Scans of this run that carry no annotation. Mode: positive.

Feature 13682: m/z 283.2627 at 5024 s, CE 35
135.0176, 0.049; 155.0047, 0.055; 168.9653, 0.063; 177.1022, 0.054; 182.9995, 0.059; 209.2430, 0.080
225.0139, 0.128; 241.1970, 0.101; 247.1339, 0.268; 265.1643, 1.000

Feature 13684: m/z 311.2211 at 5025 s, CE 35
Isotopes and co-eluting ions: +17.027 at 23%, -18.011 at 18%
167.0278, 0.026; 209.1628, 0.051; 238.9937, 0.052; 253.0697, 0.046; 255.2360, 0.027; 267.3313, 0.033
275.2458, 0.153; 293.1882, 1.000

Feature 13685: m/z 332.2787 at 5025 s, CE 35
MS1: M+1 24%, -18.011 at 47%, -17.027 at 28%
123.0673, 0.200; 160.9978, 0.215; 197.1407, 0.183; 219.0780, 0.211; 224.8604, 0.282; 227.9740, 0.367
253.1851, 0.225; 283.0855, 0.324; 313.8585, 1.000; 314.9299, 0.620

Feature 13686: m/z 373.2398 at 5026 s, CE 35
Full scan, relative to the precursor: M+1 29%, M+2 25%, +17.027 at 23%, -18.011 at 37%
271.3290, 0.080; 279.1629, 0.205; 281.1673, 0.226; 313.3228, 0.087; 319.3509, 0.070; 327.2245, 0.074
331.0572, 0.077; 331.8073, 0.138; 337.2432, 0.272; 355.3051, 1.000

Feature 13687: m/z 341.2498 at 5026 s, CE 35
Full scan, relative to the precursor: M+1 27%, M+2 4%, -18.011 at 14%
109.0768, 0.035; 142.9126, 0.044; 161.1517, 0.048; 184.9862, 0.113; 204.0988, 0.035; 248.1895, 0.034
264.3207, 0.056; 272.8226, 0.037; 293.2876, 0.109; 324.3861, 1.000

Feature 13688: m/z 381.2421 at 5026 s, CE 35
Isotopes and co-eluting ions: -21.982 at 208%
277.1083, 0.048; 293.2369, 0.034; 321.2804, 0.047; 335.2022, 0.067; 336.9108, 0.042; 341.9458, 0.041
362.7125, 0.149; 363.3996, 1.000; 364.3162, 0.098; 372.3213, 0.085

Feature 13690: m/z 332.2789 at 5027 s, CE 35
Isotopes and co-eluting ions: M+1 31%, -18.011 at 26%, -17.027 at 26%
168.9741, 0.242; 192.0668, 0.201; 223.1113, 0.159; 237.0723, 0.190; 275.3194, 0.235; 279.2089, 0.570
297.3324, 0.157; 301.1096, 1.000; 314.3060, 0.408; 315.2190, 0.541

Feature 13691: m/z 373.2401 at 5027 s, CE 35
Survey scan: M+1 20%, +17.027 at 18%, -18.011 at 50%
158.9246, 0.067; 183.1004, 0.067; 265.1241, 0.069; 279.3360, 0.178; 281.3380, 0.086; 303.7714, 0.080
337.2370, 0.193; 339.1691, 0.075; 354.6609, 0.190; 355.3575, 1.000

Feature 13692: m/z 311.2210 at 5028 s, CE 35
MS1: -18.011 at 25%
183.0895, 0.024; 195.1126, 0.024; 210.9982, 0.042; 253.0731, 0.028; 265.1691, 0.031; 266.9558, 0.029
275.1913, 0.157; 293.2515, 1.000

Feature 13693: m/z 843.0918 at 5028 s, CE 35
272.9583, 0.405; 491.4526, 0.224; 566.3586, 0.727; 651.9673, 0.233; 702.0414, 0.233; 705.6042, 0.617
747.4013, 0.128; 753.3983, 1.000; 783.6374, 0.148; 826.0864, 0.177

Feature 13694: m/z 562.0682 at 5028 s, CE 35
253.0074, 0.248; 283.3350, 0.219; 399.2646, 0.349; 481.1382, 0.418; 503.3232, 0.505; 534.8702, 0.311
540.9161, 0.584; 543.3404, 1.000; 544.1950, 0.263; 545.2916, 0.259

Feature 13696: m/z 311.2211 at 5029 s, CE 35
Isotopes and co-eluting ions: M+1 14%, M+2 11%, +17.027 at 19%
181.0357, 0.025; 194.9771, 0.036; 211.0717, 0.020; 227.0446, 0.020; 247.2419, 0.022; 251.1357, 0.022
253.1432, 0.068; 269.0861, 0.023; 275.1484, 0.120; 293.1319, 1.000

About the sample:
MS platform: LTQ-FT (Thermo Fisher Scientific)
This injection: blank or medium control
Study: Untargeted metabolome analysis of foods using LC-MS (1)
